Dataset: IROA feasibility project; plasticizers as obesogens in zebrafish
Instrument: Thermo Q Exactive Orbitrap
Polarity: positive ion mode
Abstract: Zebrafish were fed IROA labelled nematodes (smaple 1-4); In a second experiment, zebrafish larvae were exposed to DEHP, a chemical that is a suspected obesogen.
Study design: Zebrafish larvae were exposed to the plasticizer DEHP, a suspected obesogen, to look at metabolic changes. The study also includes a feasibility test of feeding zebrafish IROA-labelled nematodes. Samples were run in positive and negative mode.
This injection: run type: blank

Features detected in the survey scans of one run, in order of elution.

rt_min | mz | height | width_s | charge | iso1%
14.28 | 90.507 | 3.2e4 | 3 | - | -
14.28 | 265.252 | 1.9e4 | 3 | - | -
14.28 | 85.076 | 4.8e4 | 1 | - | -
14.29 | 365.135 | 9.4e4 | 3 | 1 | 21
14.29 | 163.075 | 9.3e4 | 3 | 1 | 10
14.29 | 343.153 | 4.4e4 | 2 | 1 | 22
14.30 | 233.190 | 7.2e4 | 3 | 1 | 17
14.30 | 251.200 | 4.4e4 | 3 | - | -
14.30 | 321.239 | 3.4e4 | 3 | - | -
14.30 | 433.990 | 2.0e4 | 6 | - | -
14.30 | 218.153 | 6.2e4 | 3 | - | -
14.30 | 265.178 | 1.7e4 | 3 | - | -
14.30 | 299.257 | 1.6e4 | 4 | - | -
14.31 | 281.247 | 4.0e4 | 3 | - | -
14.31 | 139.075 | 1.6e4 | 4 | - | -
14.31 | 90.507 | 2.8e4 | 3 | - | -
14.32 | 278.269 | 1.1e5 | 3 | 1 | 17
14.32 | 502.371 | 5.5e4 | 4 | 1 | 35
14.32 | 295.227 | 3.7e4 | 4 | - | -
14.32 | 107.070 | 2.7e4 | 4 | - | -
14.32 | 253.143 | 2.1e4 | 3 | - | -
14.32 | 89.506 | 4.0e4 | 4 | - | -
14.33 | 253.215 | 3.6e4 | 3 | - | -
14.33 | 271.226 | 3.0e4 | 3 | - | -
14.35 | 314.305 | 1.8e4 | 3 | - | -
14.35 | 291.229 | 1.1e5 | 3 | 1 | 20
14.36 | 283.262 | 6.7e4 | 3 | 1 | 21
14.36 | 286.273 | 5.3e4 | 3 | 1 | 18
14.36 | 349.158 | 1.7e4 | 15 | - | -
14.36 | 195.174 | 5.4e4 | 4 | 1 | 16
14.36 | 251.164 | 3.1e4 | 3 | - | -
14.36 | 702.534 | 1.9e4 | 7 | - | -
14.36 | 177.164 | 3.2e4 | 3 | - | -
14.36 | 83.056 | 2.9e4 | 14 | - | -
14.37 | 90.507 | 3.3e4 | 1 | - | -
14.37 | 458.346 | 9.2e4 | 4 | 1 | 28
14.37 | 325.236 | 3.0e4 | 3 | - | -
14.37 | 310.309 | 2.7e4 | 3 | - | -
14.38 | 89.506 | 3.5e4 | 2 | - | -
14.38 | 463.300 | 3.0e4 | 4 | 1 | 34
14.38 | 350.304 | 2.5e4 | 3 | - | -
14.38 | 600.467 | 2.1e4 | 2 | - | -
14.38 | 441.319 | 1.6e4 | 5 | - | -
14.39 | 90.507 | 2.8e4 | 1 | - | -
14.39 | 269.211 | 3.0e4 | 4 | - | -
14.40 | 85.076 | 7.7e4 | 1 | - | -
14.40 | 291.194 | 2.6e4 | 2 | - | -
14.40 | 286.236 | 3.2e4 | 3 | - | -
14.43 | 90.507 | 3.1e4 | 3 | - | -
14.43 | 658.507 | 3.7e4 | 6 | 1 | 32
14.43 | 89.506 | 3.4e4 | 3 | - | -
14.44 | 419.277 | 6.4e4 | 4 | 1 | 31
14.44 | 281.247 | 2.5e4 | 4 | - | -
14.44 | 556.441 | 2.4e4 | 3 | 1 | 35
14.44 | 311.164 | 1.8e4 | 3 | - | -
14.44 | 414.322 | 1.3e5 | 4 | 1 | 27
14.44 | 224.183 | 3.6e4 | 2 | - | -
14.45 | 300.289 | 5.9e4 | 4 | - | -
14.45 | 79.018 | 3.4e4 | 23 | - | -
14.45 | 321.240 | 2.4e4 | 3 | - | -
14.45 | 316.320 | 6.6e4 | 4 | 1 | 23
14.45 | 299.200 | 4.4e4 | 3 | 1 | 31
14.45 | 397.294 | 3.7e4 | 4 | - | -
14.45 | 225.185 | 2.7e4 | 43 | - | -
14.45 | 164.930 | 2.2e4 | 143 | - | -
14.45 | 685.437 | 1.7e4 | 26 | - | -
14.46 | 365.153 | 2.5e4 | 12 | - | -
14.46 | 350.303 | 7.9e4 | 3 | 1 | 23
14.46 | 272.257 | 2.1e4 | 5 | - | -
14.46 | 310.309 | 7.9e4 | 3 | 1 | 23
14.46 | 328.320 | 5.9e4 | 3 | 1 | 28
14.46 | 265.252 | 5.0e4 | 3 | 1 | 15
14.46 | 89.506 | 3.5e4 | 1 | - | -
14.47 | 91.028 | 2.8e4 | 5 | - | -
14.48 | 221.153 | 6.2e4 | 3 | 1 | 13
14.48 | 119.086 | 3.4e4 | 3 | - | -
14.49 | 614.484 | 7.2e4 | 6 | 1 | 35
14.49 | 227.200 | 5.3e4 | 7 | - | -
14.50 | 415.208 | 3.3e4 | 5 | - | -
14.50 | 89.506 | 3.6e4 | 4 | - | -
14.50 | 242.248 | 1.6e4 | 7 | - | -
14.51 | 375.251 | 7.9e4 | 4 | 1 | 26
14.51 | 227.128 | 4.5e4 | 4 | - | -
14.51 | 81.520 | 1.2e5 | 8 | - | -
14.52 | 370.295 | 1.3e5 | 4 | 1 | 25
14.52 | 512.414 | 4.2e4 | 3 | - | -
14.52 | 90.507 | 3.7e4 | 3 | - | -
14.52 | 307.189 | 2.0e4 | 17 | - | -
14.53 | 271.226 | 3.2e4 | 3 | - | -
14.53 | 253.215 | 2.8e4 | 5 | - | -
14.53 | 318.205 | 2.4e4 | 2 | - | -
14.53 | 380.335 | 1.9e4 | 7 | - | -
14.54 | 161.096 | 6.1e4 | 3 | - | -
14.54 | 273.184 | 6.9e4 | 3 | 1 | 22
14.54 | 91.027 | 2.5e4 | 1 | - | -
14.55 | 241.215 | 4.0e4 | 41 | - | -
14.55 | 272.294 | 2.3e4 | 4 | - | -
14.55 | 325.236 | 1.8e4 | 3 | - | -
14.56 | 570.456 | 1.2e5 | 5 | 1 | 34
14.56 | 319.282 | 4.3e4 | 3 | - | -
14.56 | 350.303 | 5.8e4 | 3 | 1 | 31
14.56 | 341.265 | 3.3e4 | 3 | - | -
14.56 | 336.309 | 3.2e4 | 6 | - | -
14.56 | 351.215 | 2.4e4 | 3 | - | -
14.56 | 177.127 | 2.3e4 | 3 | - | -
14.56 | 233.190 | 2.2e4 | 3 | - | -
14.56 | 207.080 | 1.8e4 | 3 | - | -
14.57 | 90.507 | 3.7e4 | 7 | - | -
14.57 | 373.198 | 2.8e4 | 3 | - | -
14.57 | 310.309 | 6.6e4 | 3 | 1 | 21
14.57 | 328.320 | 4.5e4 | 3 | - | -
14.58 | 221.153 | 8.6e4 | 3 | 1 | 18
14.58 | 85.076 | 5.1e4 | 1 | - | -
14.58 | 89.507 | 3.3e4 | 5 | - | -
14.58 | 207.174 | 3.2e4 | 4 | - | -
14.58 | 286.309 | 2.2e4 | 5 | - | -
14.58 | 285.242 | 2.2e4 | 3 | - | -
14.59 | 265.252 | 4.1e4 | 3 | - | -
14.59 | 239.236 | 2.3e4 | 14 | - | -
14.59 | 468.388 | 7.3e4 | 3 | 1 | 23
14.60 | 388.212 | 4.8e4 | 7 | - | -
14.60 | 366.138 | 8.7e4 | 7 | - | -
14.60 | 326.267 | 3.2e4 | 4 | - | -
14.60 | 434.466 | 2.8e4 | 35 | - | -
14.60 | 279.231 | 2.5e4 | 3 | - | -
14.60 | 374.196 | 2.4e4 | 7 | - | -
14.60 | 118.065 | 1.8e4 | 7 | - | -
14.61 | 85.076 | 6.7e4 | 1 | - | -
14.61 | 149.045 | 1.6e4 | 9 | - | -
14.61 | 297.241 | 1.1e5 | 3 | 1 | 19
14.61 | 331.222 | 6.0e4 | 4 | - | -
14.61 | 183.101 | 3.5e4 | 4 | - | -
14.61 | 105.033 | 3.1e4 | 7 | - | -
14.61 | 319.223 | 2.3e4 | 3 | - | -
14.62 | 121.065 | 1.9e4 | 10 | - | -
14.62 | 183.138 | 1.7e4 | 80 | - | -
14.62 | 272.257 | 1.7e4 | 4 | - | -
14.63 | 404.252 | 3.3e4 | 7 | - | -
14.63 | 509.404 | 2.4e4 | 5 | 1 | 39
14.63 | 125.096 | 2.3e4 | 7 | - | -
14.63 | 531.385 | 2.1e4 | 5 | - | -
14.63 | 664.453 | 2.1e4 | 49 | - | -
14.64 | 81.520 | 1.1e5 | 4 | - | -
14.64 | 403.247 | 1.2e5 | 7 | - | -
14.64 | 303.252 | 1.9e4 | 2 | - | -
14.65 | 295.189 | 5.2e4 | 3 | - | -
14.65 | 290.232 | 2.1e4 | 3 | - | -
14.65 | 273.206 | 1.0e5 | 3 | 1 | 17
14.65 | 443.238 | 8.5e4 | 7 | 1 | 31
14.65 | 256.263 | 2.0e4 | 4 | - | -
14.66 | 83.056 | 3.0e4 | 9 | - | -
14.66 | 663.453 | 4.1e4 | 67 | - | -
14.66 | 387.213 | 2.2e4 | 3 | - | -
14.66 | 347.219 | 1.7e4 | 2 | - | -
14.67 | 429.317 | 3.2e4 | 3 | - | -
14.67 | 680.478 | 1.6e4 | 20 | - | -
14.67 | 424.364 | 1.0e5 | 2 | 1 | 30
14.67 | 407.337 | 2.6e4 | 2 | - | -
14.68 | 85.076 | 6.3e4 | 1 | - | -
14.68 | 434.456 | 2.2e4 | 3 | - | -
14.69 | 223.096 | 3.0e4 | 5 | - | -
14.69 | 299.257 | 8.4e4 | 7 | 1 | 23
14.70 | 285.242 | 2.0e4 | 3 | - | -
14.70 | 487.357 | 5.6e4 | 7 | 1 | 29
14.71 | 465.378 | 4.7e4 | 6 | 1 | 34
14.71 | 91.054 | 4.4e4 | 2 | - | -
14.71 | 212.053 | 4.7e4 | 3 | - | -
14.72 | 358.201 | 4.5e4 | 3 | 1 | 31
14.72 | 71.085 | 1.7e4 | 1 | - | -
14.72 | 267.232 | 1.6e4 | 30 | - | -
14.72 | 91.054 | 7.9e4 | 2 | - | -
14.72 | 344.184 | 2.1e4 | 3 | - | -
14.73 | 190.050 | 8.9e4 | 3 | 1 | 11
14.73 | 84.058 | 4.8e4 | 45 | - | -
14.73 | 121.028 | 2.4e4 | 3 | - | -
14.73 | 306.264 | 1.7e4 | 3 | - | -
14.73 | 324.217 | 1.1e5 | 3 | 1 | 23
14.73 | 317.115 | 3.1e4 | 3 | - | -
14.73 | 351.099 | 2.8e4 | 3 | - | -
14.73 | 289.236 | 2.5e4 | 3 | - | -
14.74 | 85.076 | 8.4e4 | 1 | - | -
14.74 | 283.262 | 4.0e4 | 3 | - | -
14.74 | 135.102 | 2.6e4 | 3 | - | -
14.74 | 310.200 | 2.6e4 | 3 | - | -
14.74 | 441.222 | 1.8e4 | 2 | - | -
14.74 | 228.269 | 9.9e4 | 5 | 1 | 18
14.74 | 292.283 | 3.2e4 | 3 | - | -
14.75 | 90.507 | 3.2e4 | 5 | - | -
14.76 | 81.521 | 8.9e4 | 3 | - | -
14.76 | 385.290 | 7.2e4 | 3 | 1 | 19
14.76 | 363.308 | 7.2e4 | 3 | 1 | 22
14.77 | 571.459 | 1.7e4 | 6 | - | -
14.78 | 850.252 | 5.2e4 | 27 | - | -
14.78 | 443.332 | 1.3e5 | 6 | 1 | 26
14.78 | 337.273 | 1.8e4 | 7 | - | -
14.78 | 405.262 | 1.6e4 | 2 | - | -
14.78 | 71.085 | 1.8e4 | 4 | - | -
14.79 | 570.456 | 4.1e4 | 6 | - | -
14.79 | 421.351 | 7.7e4 | 7 | 1 | 26
14.79 | 85.076 | 7.6e4 | 1 | - | -
